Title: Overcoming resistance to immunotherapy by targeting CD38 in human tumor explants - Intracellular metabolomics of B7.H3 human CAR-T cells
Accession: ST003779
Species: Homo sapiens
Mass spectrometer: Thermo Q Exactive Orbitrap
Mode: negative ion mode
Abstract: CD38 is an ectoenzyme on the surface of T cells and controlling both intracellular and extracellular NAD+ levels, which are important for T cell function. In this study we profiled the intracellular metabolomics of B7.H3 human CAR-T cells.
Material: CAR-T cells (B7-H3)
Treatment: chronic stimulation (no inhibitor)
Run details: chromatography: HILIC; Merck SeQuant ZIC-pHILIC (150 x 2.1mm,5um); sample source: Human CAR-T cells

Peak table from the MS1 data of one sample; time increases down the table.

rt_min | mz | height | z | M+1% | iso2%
12.87 | 289.020 | 2.3e5 | - | - | -
12.87 | 251.040 | 1.6e5 | - | - | -
12.89 | 94.993 | 1.8e5 | - | - | -
12.91 | 307.064 | 3.9e5 | - | - | -
12.93 | 446.902 | 1.9e5 | 1 | 28 | -
12.97 | 238.967 | 3.3e5 | - | - | -
12.97 | 134.993 | 2.0e5 | - | - | -
12.99 | 521.982 | 2.5e5 | - | - | -
12.99 | 298.020 | 1.8e5 | - | - | -
13.05 | 138.965 | 2.8e5 | - | - | -
13.05 | 116.978 | 2.1e5 | - | - | -
13.09 | 116.987 | 2.1e5 | - | - | -
13.09 | 198.988 | 1.6e5 | - | - | -
13.13 | 96.977 | 5.7e5 | - | - | -
13.13 | 178.957 | 2.1e5 | - | - | -
13.14 | 256.954 | 2.1e5 | - | - | -
13.16 | 381.031 | 5.1e5 | 1 | 15 | -
13.18 | 94.993 | 1.9e5 | - | - | -
13.22 | 96.977 | 5.6e5 | - | - | -
13.24 | 315.035 | 1.9e5 | - | - | -
13.26 | 361.041 | 5.6e5 | 1 | 18 | -
13.26 | 149.027 | 1.9e5 | - | - | -
13.32 | 240.053 | 4.2e5 | - | - | -
13.40 | 231.014 | 1.2e6 | 1 | 9 | -
13.40 | 321.046 | 4.4e5 | 1 | 14 | -
13.40 | 245.030 | 1.7e5 | - | - | -
13.42 | 159.030 | 8.5e5 | 1 | 7 | -
13.42 | 99.009 | 3.7e5 | - | - | -
13.42 | 187.996 | 2.3e5 | - | - | -
13.42 | 213.004 | 1.6e5 | - | - | -
13.44 | 240.870 | 1.8e5 | - | - | -
13.46 | 204.998 | 7.7e5 | 1 | 7 | -
13.48 | 95.980 | 8.5e5 | - | - | -
13.48 | 337.041 | 1.6e5 | - | - | -
13.52 | 76.970 | 1.1e6 | - | - | -
13.52 | 161.009 | 8.5e5 | 1 | 7 | -
13.52 | 303.035 | 2.1e5 | - | - | -
13.54 | 124.988 | 9.5e5 | 1 | 6 | -
13.54 | 288.949 | 4.5e5 | - | - | -
13.54 | 145.098 | 2.7e5 | - | - | -
13.54 | 302.927 | 1.7e5 | - | - | -
13.56 | 313.003 | 5.1e5 | - | - | -
13.58 | 327.077 | 4.4e5 | 1 | 10 | -
13.58 | 185.009 | 2.7e5 | - | - | -
13.58 | 349.041 | 1.7e5 | - | - | -
13.60 | 277.020 | 4.2e5 | 1 | 15 | -
13.62 | 103.003 | 2.0e5 | - | - | -
13.66 | 233.030 | 4.9e5 | 1 | 11 | -
13.66 | 279.035 | 1.8e5 | - | - | -
13.68 | 217.035 | 6.4e5 | 1 | 8 | -
13.72 | 320.062 | 1.2e6 | 1 | 11 | -
13.72 | 302.051 | 4.4e5 | 1 | 12 | -
13.72 | 291.981 | 2.3e5 | - | - | -
13.72 | 170.993 | 1.6e5 | - | - | -
13.74 | 115.003 | 6.1e5 | - | - | -
13.76 | 292.977 | 9.2e5 | 1 | 6 | -
13.76 | 145.014 | 8.5e5 | 1 | 5 | -
13.76 | 370.955 | 7.9e5 | 1 | 15 | 6
13.76 | 117.019 | 2.8e5 | - | - | -
13.78 | 369.958 | 1.9e5 | - | - | -
13.80 | 448.932 | 1.7e5 | 1 | 20 | -
13.86 | 390.981 | 3.7e5 | - | - | -
13.86 | 319.030 | 1.8e5 | - | - | -
13.87 | 198.988 | 3.9e5 | - | - | -
13.87 | 398.873 | 1.7e5 | 1 | 22 | -
13.91 | 209.030 | 1.8e5 | - | - | -
13.93 | 335.025 | 1.8e5 | - | - | -
13.95 | 192.069 | 2.3e5 | - | - | -
13.95 | 299.004 | 1.8e5 | - | - | -
13.97 | 366.927 | 1.9e5 | - | - | -
13.99 | 292.891 | 5.5e5 | - | - | -
13.99 | 275.040 | 1.8e5 | - | - | -
14.03 | 96.977 | 6.3e5 | - | - | -
14.03 | 372.970 | 1.6e5 | - | - | -
14.03 | 236.105 | 1.6e5 | - | - | -
14.05 | 100.985 | 8.4e5 | - | - | -
14.05 | 94.993 | 2.8e5 | - | - | -
14.05 | 210.931 | 2.4e5 | - | - | -
14.07 | 173.957 | 7.3e5 | 1 | 17 | -
14.09 | 289.019 | 5.2e5 | 1 | 11 | -
14.09 | 195.086 | 4.7e5 | - | - | -
14.09 | 147.030 | 4.7e5 | - | - | -
14.09 | 163.024 | 2.1e5 | - | - | -
14.11 | 231.014 | 1.2e6 | 1 | 10 | -
14.11 | 138.093 | 7.0e5 | - | - | -
14.11 | 131.082 | 6.6e5 | - | - | -
14.11 | 205.094 | 5.8e5 | - | - | -
14.11 | 333.046 | 5.6e5 | 1 | 15 | -
14.11 | 174.954 | 5.3e5 | - | - | -
14.11 | 182.109 | 2.6e5 | - | - | -
14.11 | 245.086 | 2.5e5 | - | - | -
14.11 | 235.078 | 1.9e5 | - | - | -
14.11 | 187.071 | 1.9e5 | - | - | -
14.11 | 156.944 | 1.9e5 | - | - | -
14.11 | 379.206 | 1.7e5 | - | - | -
14.13 | 178.059 | 1.6e5 | - | - | -
14.17 | 311.058 | 1.5e5 | - | - | -
14.21 | 310.901 | 5.8e5 | - | - | -
14.21 | 155.947 | 2.2e5 | - | - | -
14.21 | 234.921 | 1.6e5 | - | - | -
